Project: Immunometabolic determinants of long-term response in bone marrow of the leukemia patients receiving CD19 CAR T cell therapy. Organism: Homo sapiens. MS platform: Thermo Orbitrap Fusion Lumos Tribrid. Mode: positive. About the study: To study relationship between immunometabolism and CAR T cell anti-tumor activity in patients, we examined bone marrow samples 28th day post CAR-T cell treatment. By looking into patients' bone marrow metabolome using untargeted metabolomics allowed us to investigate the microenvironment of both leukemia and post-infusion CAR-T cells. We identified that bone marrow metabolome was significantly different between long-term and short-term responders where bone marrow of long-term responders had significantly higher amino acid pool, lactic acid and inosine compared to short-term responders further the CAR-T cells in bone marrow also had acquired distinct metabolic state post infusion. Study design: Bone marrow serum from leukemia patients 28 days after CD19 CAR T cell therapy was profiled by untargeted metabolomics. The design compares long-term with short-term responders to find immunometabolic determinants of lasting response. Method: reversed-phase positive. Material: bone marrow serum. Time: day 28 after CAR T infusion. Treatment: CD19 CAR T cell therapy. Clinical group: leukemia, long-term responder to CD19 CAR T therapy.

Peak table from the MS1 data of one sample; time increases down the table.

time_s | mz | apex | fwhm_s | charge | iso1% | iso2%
719 | 446.311 | 8.0e5 | 65 | - | - | -
719 | 540.499 | 7.5e5 | 4 | - | - | -
719 | 537.167 | 7.5e5 | 3 | - | - | -
720 | 459.302 | 4.4e6 | 2 | 1 | 27 | -
720 | 476.326 | 1.1e6 | 4 | - | - | -
721 | 537.192 | 8.9e5 | 9 | - | - | -
722 | 103.955 | 7.1e5 | 61 | - | - | -
723 | 534.370 | 1.7e6 | 2 | - | - | -
723 | 489.313 | 1.4e6 | 3 | - | - | -
723 | 774.539 | 8.5e5 | 8 | - | - | -
723 | 802.567 | 7.2e5 | 6 | - | - | -
724 | 100.011 | 4.7e6 | 4 | - | - | -
726 | 299.258 | 1.3e6 | 5 | - | - | -
727 | 178.290 | 1.9e6 | 5 | - | - | -
727 | 128.107 | 9.1e5 | 57 | - | - | -
728 | 642.567 | 1.2e6 | 11 | 1 | 51 | -
728 | 112.018 | 2.4e6 | 17 | - | - | -
728 | 614.535 | 1.7e6 | 8 | 1 | 41 | -
729 | 684.203 | 9.2e5 | 8 | 1 | 67 | 65
730 | 178.288 | 2.1e6 | 5 | - | - | -
730 | 510.488 | 1.5e6 | 5 | 1 | 34 | -
732 | 281.247 | 1.5e6 | 11 | - | - | -
732 | 575.467 | 1.4e6 | 4 | - | - | -
732 | 597.449 | 1.1e6 | 4 | 1 | 37 | -
735 | 706.496 | 3.6e6 | 6 | 1 | 48 | -
735 | 747.531 | 8.0e5 | 4 | 1 | 77 | -
735 | 851.252 | 5.3e6 | 4 | 1 | 77 | 43
735 | 730.245 | 4.2e6 | 3 | 1 | 64 | 45
735 | 551.328 | 3.0e6 | 7 | 1 | 29 | -
735 | 924.270 | 2.9e6 | 8 | 1 | 88 | 77
735 | 1370.957 | 2.8e6 | 3 | 1 | 90 | 32
735 | 355.070 | 2.2e6 | 3 | 1 | 24 | -
735 | 878.282 | 1.8e6 | 4 | 1 | 75 | 69
735 | 495.265 | 1.5e6 | 6 | 1 | 33 | -
735 | 429.089 | 1.3e6 | 3 | - | - | -
735 | 371.101 | 1.2e6 | 2 | - | - | -
735 | 445.120 | 1.2e6 | 3 | - | - | -
735 | 721.507 | 1.1e6 | 8 | 1 | 63 | -
735 | 926.606 | 1.1e6 | 7 | 1 | 74 | -
735 | 953.302 | 8.7e5 | 4 | 1 | 85 | 44
735 | 725.523 | 7.4e5 | 4 | 2 | 68 | -
735 | 248.059 | 7.1e5 | 3 | - | - | -
736 | 850.251 | 5.5e6 | 5 | - | - | -
736 | 1342.926 | 1.6e6 | 4 | 1 | 81 | 36
736 | 703.508 | 1.2e6 | 4 | 2 | 71 | -
736 | 659.482 | 1.1e6 | 4 | 2 | 82 | -
736 | 178.289 | 2.3e6 | 6 | - | - | -
737 | 429.373 | 1.7e6 | 7 | - | - | -
737 | 637.469 | 1.7e6 | 3 | 2 | 69 | -
737 | 681.996 | 1.3e6 | 4 | - | - | -
737 | 111.092 | 2.2e6 | 4 | - | - | -
737 | 615.456 | 1.7e6 | 3 | 2 | 67 | -
738 | 593.443 | 1.6e6 | 3 | 2 | 61 | -
739 | 430.380 | 3.2e6 | 6 | 1 | 34 | -
739 | 571.429 | 1.4e6 | 4 | 2 | 67 | -
740 | 549.416 | 1.1e6 | 3 | 2 | 59 | -
745 | 579.498 | 9.9e5 | 7 | - | - | -
747 | 1054.296 | 2.7e6 | 44 | - | - | -
750 | 111.092 | 1.9e6 | 3 | - | - | -
753 | 416.228 | 7.1e5 | 23 | - | - | -
753 | 427.231 | 7.0e5 | 39 | - | - | -
754 | 559.517 | 1.4e6 | 14 | - | - | -
754 | 282.279 | 7.4e5 | 10 | - | - | -
754 | 582.593 | 1.0e6 | 10 | 1 | 47 | -
756 | 178.289 | 2.0e6 | 2 | - | - | -
759 | 967.597 | 1.5e6 | 3 | 1 | 66 | -
759 | 377.167 | 1.3e6 | 79 | - | - | -
759 | 436.254 | 8.7e5 | 23 | - | - | -
760 | 178.287 | 1.8e6 | 7 | - | - | -
760 | 504.281 | 6.9e5 | 31 | - | - | -
761 | 846.863 | 1.5e6 | 31 | - | - | -
761 | 339.142 | 1.1e6 | 26 | - | - | -
761 | 1296.362 | 2.9e6 | 13 | 1 | 59 | 45
761 | 1055.297 | 2.6e6 | 47 | - | - | -
761 | 1294.363 | 1.9e6 | 19 | 1 | 113 | -
761 | 599.465 | 1.2e6 | 13 | - | - | -
761 | 455.225 | 1.2e6 | 22 | - | - | -
761 | 1223.342 | 8.6e5 | 8 | - | - | -
761 | 1146.327 | 8.5e5 | 23 | 1 | 87 | -
761 | 467.225 | 7.4e5 | 20 | - | - | -
761 | 365.157 | 7.3e5 | 26 | - | - | -
761 | 579.460 | 7.0e5 | 7 | - | - | -
762 | 575.466 | 8.7e5 | 5 | - | - | -
762 | 1221.345 | 7.4e5 | 25 | 1 | 112 | -
762 | 800.343 | 7.2e5 | 7 | - | - | -
762 | 1056.296 | 2.7e6 | 44 | 1 | 75 | 37
762 | 139.075 | 1.4e6 | 26 | - | - | -
762 | 818.832 | 1.2e6 | 14 | - | - | -
762 | 304.176 | 1.1e6 | 36 | - | - | -
762 | 484.255 | 9.2e5 | 16 | - | - | -
762 | 267.159 | 8.5e5 | 23 | - | - | -
762 | 437.215 | 8.5e5 | 26 | - | - | -
762 | 847.867 | 8.1e5 | 54 | - | - | -
762 | 425.179 | 7.7e5 | 16 | - | - | -
762 | 353.194 | 7.6e5 | 19 | - | - | -
762 | 483.220 | 7.6e5 | 13 | - | - | -
762 | 579.498 | 7.5e5 | 7 | - | - | -
762 | 109.065 | 7.3e5 | 27 | - | - | -
763 | 383.204 | 2.1e6 | 13 | - | - | -
763 | 601.480 | 1.5e6 | 7 | 1 | 43 | -
763 | 121.101 | 1.5e6 | 26 | - | - | -
763 | 411.199 | 1.3e6 | 23 | - | - | -
763 | 448.254 | 1.2e6 | 23 | - | - | -
763 | 383.168 | 1.1e6 | 25 | - | - | -
763 | 469.241 | 9.0e5 | 16 | - | - | -
763 | 423.199 | 8.2e5 | 32 | - | - | -
763 | 297.132 | 7.6e5 | 24 | - | - | -
763 | 139.112 | 7.1e5 | 27 | - | - | -
763 | 269.138 | 7.1e5 | 36 | - | - | -
763 | 155.107 | 7.0e5 | 28 | - | - | -
764 | 619.491 | 5.1e6 | 6 | 1 | 41 | 16
764 | 278.139 | 1.9e6 | 41 | - | - | -
764 | 169.086 | 1.8e6 | 26 | - | - | -
764 | 334.186 | 1.5e6 | 23 | - | - | -
764 | 332.171 | 8.5e5 | 21 | - | - | -
764 | 801.805 | 7.7e5 | 14 | 1 | 62 | -
764 | 167.107 | 7.3e5 | 20 | - | - | -
764 | 603.496 | 7.1e5 | 13 | - | - | -
764 | 377.236 | 6.8e5 | 31 | - | - | -
764 | 290.160 | 1.8e6 | 28 | - | - | -
764 | 118.065 | 1.5e6 | 36 | - | - | -
764 | 392.228 | 1.3e6 | 23 | - | - | -
764 | 445.178 | 1.2e6 | 14 | - | - | -
764 | 179.107 | 1.1e6 | 26 | - | - | -
764 | 390.212 | 9.9e5 | 15 | - | - | -
764 | 395.168 | 7.9e5 | 26 | - | - | -
764 | 165.091 | 7.8e5 | 34 | - | - | -
764 | 115.075 | 7.7e5 | 28 | - | - | -
764 | 193.122 | 7.2e5 | 32 | - | - | -
765 | 370.355 | 2.5e6 | 10 | - | - | -
765 | 274.165 | 1.7e6 | 17 | - | - | -
765 | 137.096 | 1.6e6 | 32 | - | - | -
765 | 397.183 | 1.3e6 | 30 | - | - | -
765 | 119.085 | 9.9e5 | 26 | - | - | -
765 | 111.080 | 9.5e5 | 32 | - | - | -
765 | 294.134 | 9.1e5 | 34 | - | - | -
765 | 441.210 | 8.7e5 | 20 | - | - | -
765 | 351.142 | 7.7e5 | 12 | - | - | -
765 | 1148.325 | 7.7e5 | 19 | - | - | -
765 | 133.101 | 7.6e5 | 24 | - | - | -
765 | 353.157 | 1.8e6 | 30 | - | - | -
765 | 378.212 | 1.5e6 | 26 | - | - | -
765 | 309.131 | 1.1e6 | 26 | - | - | -
765 | 183.102 | 1.0e6 | 21 | - | - | -
766 | 409.184 | 8.0e5 | 25 | - | - | -
766 | 460.204 | 9.0e5 | 40 | - | - | -
766 | 483.257 | 8.9e5 | 18 | - | - | -
766 | 453.210 | 8.8e5 | 25 | - | - | -
766 | 647.458 | 8.1e5 | 11 | - | - | -
766 | 481.241 | 7.5e5 | 29 | - | - | -
766 | 413.216 | 7.0e5 | 25 | - | - | -
767 | 423.236 | 7.4e5 | 30 | - | - | -
767 | 125.071 | 6.9e5 | 26 | - | - | -
768 | 1072.308 | 8.7e5 | 19 | - | - | -
768 | 355.173 | 8.3e5 | 26 | - | - | -
768 | 379.173 | 8.3e5 | 16 | - | - | -
769 | 367.210 | 8.4e5 | 26 | - | - | -
769 | 311.147 | 1.4e6 | 35 | - | - | -
771 | 369.189 | 8.9e5 | 35 | - | - | -
772 | 351.178 | 1.1e6 | 41 | - | - | -
772 | 1073.309 | 9.4e5 | 12 | - | - | -
772 | 497.273 | 8.9e5 | 24 | - | - | -
772 | 279.120 | 7.9e5 | 27 | - | - | -
773 | 323.147 | 1.7e6 | 34 | - | - | -
773 | 367.173 | 1.4e6 | 29 | - | - | -
773 | 740.522 | 1.4e6 | 14 | - | - | -
773 | 758.222 | 8.5e5 | 13 | - | - | -
773 | 295.152 | 8.3e5 | 35 | - | - | -
773 | 341.195 | 8.0e5 | 26 | - | - | -
773 | 453.247 | 6.8e5 | 27 | - | - | -
773 | 439.231 | 1.2e6 | 26 | - | - | -
773 | 339.179 | 8.1e5 | 33 | - | - | -
773 | 385.184 | 7.8e5 | 17 | - | - | -
773 | 511.251 | 7.4e5 | 24 | - | - | -
773 | 329.158 | 6.8e5 | 31 | - | - | -
774 | 425.215 | 1.2e6 | 35 | - | - | -
774 | 724.528 | 9.2e5 | 9 | - | - | -
774 | 118.123 | 8.7e5 | 11 | - | - | -
774 | 295.116 | 1.4e6 | 26 | - | - | -
774 | 750.543 | 8.0e5 | 18 | - | - | -
774 | 365.194 | 7.9e5 | 37 | - | - | -
774 | 732.553 | 7.1e5 | 13 | - | - | -
775 | 809.588 | 3.2e6 | 12 | 1 | 24 | -
775 | 381.189 | 1.7e6 | 35 | - | - | -
775 | 325.163 | 1.0e6 | 29 | - | - | -
775 | 371.163 | 7.9e5 | 6 | - | - | -
775 | 238.144 | 7.2e5 | 22 | - | - | -
775 | 441.247 | 6.9e5 | 23 | - | - | -
775 | 830.566 | 1.5e6 | 9 | 1 | 52 | -
775 | 759.222 | 7.5e5 | 13 | - | - | -
775 | 754.537 | 7.3e5 | 8 | - | - | -
776 | 202.217 | 3.7e6 | 10 | 1 | 14 | -
776 | 703.575 | 2.3e6 | 9 | 1 | 44 | -
776 | 828.552 | 1.7e6 | 15 | 1 | 64 | -
776 | 768.553 | 9.6e5 | 9 | - | - | -
776 | 409.220 | 9.3e5 | 35 | - | - | -
776 | 341.157 | 9.0e5 | 26 | - | - | -
776 | 213.113 | 8.4e5 | 6 | - | - | -
776 | 178.123 | 7.5e5 | 6 | - | - | -
777 | 138.091 | 3.9e6 | 7 | - | - | -
777 | 518.322 | 3.2e6 | 5 | 1 | 28 | -
777 | 178.290 | 2.9e6 | 4 | - | - | -
777 | 524.371 | 2.5e6 | 12 | 1 | 32 | -
777 | 130.159 | 2.5e6 | 79 | - | - | -
777 | 761.587 | 2.1e6 | 12 | - | - | -
777 | 764.523 | 1.8e6 | 7 | - | - | -
777 | 226.952 | 1.7e6 | 5 | - | - | -
777 | 522.355 | 1.7e6 | 9 | 1 | 37 | -
777 | 222.149 | 1.6e6 | 3 | - | - | -
777 | 186.222 | 1.4e6 | 6 | - | - | -
777 | 128.143 | 1.3e6 | 7 | - | - | -
777 | 266.139 | 1.2e6 | 28 | - | - | -
777 | 832.584 | 1.2e6 | 8 | - | - | -
777 | 701.560 | 1.1e6 | 10 | 1 | 47 | -
777 | 308.186 | 1.1e6 | 3 | - | - | -
777 | 730.539 | 9.4e5 | 7 | 1 | 44 | -
777 | 274.274 | 8.8e5 | 3 | - | - | -
777 | 790.538 | 8.7e5 | 6 | - | - | -
777 | 498.346 | 7.6e5 | 6 | - | - | -
777 | 1075.306 | 7.6e5 | 16 | - | - | -
777 | 158.964 | 7.4e5 | 6 | - | - | -
777 | 399.199 | 7.3e5 | 23 | - | - | -
777 | 872.539 | 7.2e5 | 4 | - | - | -
777 | 180.102 | 3.6e6 | 2 | - | - | -
777 | 250.144 | 3.0e6 | 2 | - | - | -
777 | 234.149 | 2.7e6 | 2 | - | - | -
777 | 145.170 | 2.6e6 | 7 | - | - | -
777 | 490.280 | 2.2e6 | 2 | - | - | -
777 | 165.113 | 2.1e6 | 7 | - | - | -
777 | 757.557 | 2.0e6 | 10 | - | - | -
777 | 220.133 | 1.8e6 | 11 | - | - | -
777 | 173.201 | 1.4e6 | 7 | - | - | -
777 | 272.150 | 1.4e6 | 22 | - | - | -
777 | 152.107 | 9.7e5 | 2 | - | - | -
777 | 208.133 | 9.4e5 | 4 | - | - | -
777 | 164.107 | 7.1e5 | 3 | - | - | -
778 | 116.961 | 3.9e6 | 3 | - | - | -
778 | 125.972 | 3.9e6 | 2 | - | - | -
778 | 224.128 | 2.2e6 | 2 | - | - | -
778 | 162.967 | 5.0e6 | 3 | - | - | -
778 | 127.967 | 4.5e6 | 2 | - | - | -
779 | 561.752 | 4.9e6 | 5 | - | - | -
779 | 439.820 | 3.9e6 | 3 | - | - | -
779 | 443.812 | 3.0e6 | 5 | - | - | -
779 | 120.025 | 2.5e6 | 3 | - | - | -
779 | 462.828 | 2.1e6 | 5 | - | - | -
779 | 133.975 | 5.3e6 | 5 | - | - | -
779 | 336.908 | 4.3e6 | 3 | - | - | -
779 | 101.964 | 4.2e6 | 3 | - | - | -
779 | 442.814 | 3.9e6 | 7 | - | - | -
779 | 109.515 | 3.9e6 | 6 | - | - | -
779 | 483.841 | 3.6e6 | 6 | 1 | 49 | -
779 | 411.826 | 3.1e6 | 3 | - | - | -
779 | 494.213 | 3.0e6 | 9 | - | - | -
779 | 372.794 | 2.9e6 | 7 | - | - | -
779 | 120.965 | 2.8e6 | 4 | - | - | -
779 | 663.677 | 2.8e6 | 6 | - | - | -
779 | 113.518 | 2.8e6 | 6 | - | - | -
779 | 632.769 | 2.5e6 | 7 | - | - | -
779 | 710.680 | 2.5e6 | 4 | - | - | -
779 | 146.955 | 2.4e6 | 4 | - | - | -
779 | 738.676 | 2.4e6 | 2 | - | - | -
779 | 518.740 | 2.4e6 | 7 | - | - | -
779 | 169.984 | 2.3e6 | 5 | - | - | -
779 | 202.996 | 2.1e6 | 2 | - | - | -
779 | 149.952 | 2.0e6 | 3 | - | - | -
779 | 182.023 | 1.9e6 | 3 | - | - | -
779 | 514.748 | 1.8e6 | 3 | - | - | -
779 | 146.988 | 1.8e6 | 6 | - | - | -
779 | 211.011 | 1.7e6 | 8 | - | - | -
779 | 592.742 | 1.5e6 | 4 | - | - | -
780 | 251.860 | 4.1e6 | 7 | - | - | -
780 | 564.746 | 3.7e6 | 4 | - | - | -
780 | 631.772 | 3.3e6 | 6 | - | - | -
780 | 185.997 | 2.7e6 | 5 | - | - | -
780 | 482.213 | 2.4e6 | 9 | - | - | -
780 | 226.012 | 2.4e6 | 5 | - | - | -
780 | 305.919 | 2.3e6 | 7 | - | - | -
780 | 263.895 | 2.1e6 | 3 | - | - | -
780 | 102.954 | 2.1e6 | 5 | - | - | -
780 | 740.673 | 2.0e6 | 4 | - | - | -
780 | 126.970 | 1.7e6 | 6 | - | - | -
780 | 121.023 | 1.2e6 | 9 | - | - | -
781 | 563.748 | 4.8e6 | 5 | - | - | -
781 | 178.288 | 4.6e6 | 4 | - | - | -
781 | 126.967 | 4.4e6 | 5 | - | - | -
781 | 415.817 | 4.0e6 | 8 | - | - | -
781 | 119.957 | 3.6e6 | 6 | - | - | -
781 | 590.745 | 3.5e6 | 6 | - | - | -
781 | 481.845 | 3.3e6 | 7 | - | - | -
781 | 181.015 | 3.1e6 | 5 | - | - | -
781 | 106.520 | 3.0e6 | 5 | - | - | -
781 | 416.816 | 2.8e6 | 3 | - | - | -
781 | 633.769 | 2.7e6 | 5 | - | - | -
781 | 119.975 | 2.5e6 | 5 | - | - | -
781 | 560.754 | 2.5e6 | 6 | - | - | -
781 | 461.830 | 2.0e6 | 5 | - | - | -
781 | 135.970 | 1.6e6 | 8 | - | - | -
781 | 114.518 | 1.6e6 | 4 | - | - | -
781 | 128.963 | 1.3e6 | 5 | - | - | -
781 | 118.527 | 1.2e6 | 7 | - | - | -
781 | 126.960 | 1.1e6 | 4 | - | - | -
781 | 562.750 | 5.3e6 | 6 | - | - | -
781 | 132.531 | 5.1e6 | 7 | - | - | -
781 | 125.962 | 4.6e6 | 4 | - | - | -
781 | 252.858 | 4.5e6 | 6 | - | - | -
781 | 517.742 | 3.8e6 | 6 | - | - | -
781 | 589.747 | 3.7e6 | 6 | - | - | -
781 | 591.743 | 3.6e6 | 4 | - | - | -
781 | 515.746 | 3.2e6 | 6 | - | - | -
781 | 124.964 | 3.1e6 | 5 | - | - | -
781 | 630.773 | 3.0e6 | 6 | - | - | -
781 | 440.818 | 2.7e6 | 5 | - | - | -
781 | 337.907 | 2.6e6 | 6 | - | - | -
781 | 306.917 | 2.6e6 | 7 | - | - | -
781 | 102.010 | 2.5e6 | 7 | - | - | -
781 | 482.843 | 2.5e6 | 7 | - | - | -
781 | 107.019 | 2.3e6 | 7 | - | - | -
781 | 152.071 | 2.0e6 | 12 | - | - | -
781 | 118.978 | 2.0e6 | 5 | - | - | -
781 | 371.797 | 1.9e6 | 7 | - | - | -
782 | 516.744 | 4.4e6 | 6 | - | - | -
782 | 307.915 | 2.1e6 | 7 | - | - | -
782 | 787.603 | 1.9e6 | 25 | - | - | -
782 | 385.827 | 1.7e6 | 6 | - | - | -
782 | 132.035 | 1.5e6 | 6 | - | - | -
782 | 296.881 | 4.9e6 | 7 | - | - | -
782 | 134.972 | 4.8e6 | 8 | - | - | -
782 | 158.992 | 2.6e6 | 7 | - | - | -
782 | 112.516 | 2.4e6 | 6 | - | - | -
782 | 264.893 | 2.4e6 | 5 | - | - | -
782 | 111.028 | 2.3e6 | 4 | - | - | -
782 | 373.792 | 2.3e6 | 7 | - | - | -
782 | 557.771 | 2.2e6 | 4 | - | - | -
782 | 253.856 | 1.8e6 | 3 | - | - | -
782 | 558.769 | 1.8e6 | 7 | - | - | -
782 | 269.871 | 1.3e6 | 5 | - | - | -
782 | 103.930 | 8.4e5 | 4 | - | - | -
783 | 494.713 | 3.7e6 | 10 | 2 | 84 | -
783 | 270.869 | 3.0e6 | 6 | - | - | -
783 | 151.035 | 2.8e6 | 6 | - | - | -
783 | 156.981 | 2.6e6 | 5 | - | - | -
783 | 258.937 | 2.3e6 | 4 | - | - | -
783 | 401.264 | 2.1e6 | 9 | - | - | -
783 | 194.117 | 1.5e6 | 4 | - | - | -
783 | 115.954 | 1.4e6 | 6 | - | - | -
783 | 506.213 | 1.9e6 | 5 | - | - | -
783 | 265.890 | 1.5e6 | 7 | - | - | -
783 | 132.957 | 1.2e6 | 7 | - | - | -
784 | 885.492 | 2.7e6 | 5 | - | - | -
784 | 483.213 | 2.5e6 | 3 | - | - | -
784 | 402.559 | 2.4e6 | 6 | - | - | -
784 | 175.955 | 1.0e6 | 5 | - | - | -
785 | 702.187 | 5.6e6 | 7 | - | - | -
785 | 328.594 | 4.2e6 | 6 | - | - | -
785 | 123.040 | 2.8e6 | 7 | - | - | -
785 | 149.096 | 2.7e6 | 6 | - | - | -
785 | 379.743 | 1.9e6 | 5 | - | - | -
785 | 388.562 | 1.4e6 | 6 | - | - | -
785 | 247.167 | 1.3e6 | 6 | - | - | -
785 | 311.662 | 1.2e6 | 6 | - | - | -
785 | 110.009 | 9.4e5 | 7 | - | - | -
785 | 328.095 | 3.4e6 | 6 | - | - | -
785 | 482.712 | 2.0e6 | 7 | - | - | -
785 | 420.248 | 1.9e6 | 11 | - | - | -
785 | 423.074 | 1.7e6 | 6 | - | - | -
785 | 389.062 | 1.3e6 | 7 | 2 | 74 | -
786 | 348.109 | 3.4e6 | 7 | - | - | -
786 | 403.059 | 2.4e6 | 6 | - | - | -
786 | 408.248 | 1.5e6 | 6 | - | - | -
786 | 307.150 | 4.5e6 | 10 | - | - | -
786 | 701.188 | 3.6e6 | 9 | - | - | -
786 | 339.123 | 1.8e6 | 6 | - | - | -
786 | 423.573 | 1.7e6 | 6 | - | - | -
786 | 423.844 | 1.6e6 | 4 | - | - | -
786 | 409.075 | 1.1e6 | 5 | - | - | -
787 | 703.186 | 2.5e6 | 9 | - | - | -
787 | 273.917 | 2.0e6 | 4 | - | - | -
787 | 422.846 | 1.7e6 | 3 | - | - | -
787 | 315.941 | 1.7e6 | 3 | - | - | -
787 | 292.926 | 1.5e6 | 4 | - | - | -
787 | 316.025 | 1.2e6 | 8 | - | - | -
787 | 594.283 | 1.1e6 | 7 | - | - | -
787 | 810.592 | 8.8e5 | 10 | - | - | -
787 | 112.978 | 8.3e5 | 3 | - | - | -
787 | 410.762 | 3.2e6 | 5 | 2 | 69 | -
787 | 398.762 | 2.6e6 | 6 | 2 | 49 | -
787 | 667.914 | 2.3e6 | 7 | 1 | 49 | -
787 | 139.018 | 2.2e6 | 8 | - | - | -
787 | 276.633 | 2.1e6 | 7 | - | - | -
787 | 368.841 | 2.0e6 | 7 | - | - | -
787 | 315.028 | 1.8e6 | 7 | - | - | -
787 | 667.414 | 1.6e6 | 8 | - | - | -
787 | 318.610 | 1.4e6 | 5 | - | - | -
787 | 111.039 | 8.9e5 | 4 | - | - | -
787 | 102.535 | 8.1e5 | 7 | - | - | -
788 | 598.265 | 5.0e6 | 8 | - | - | -
788 | 288.161 | 4.8e6 | 7 | 2 | 33 | -
788 | 339.622 | 4.7e6 | 5 | 2 | 34 | -
788 | 314.030 | 3.1e6 | 10 | - | - | -
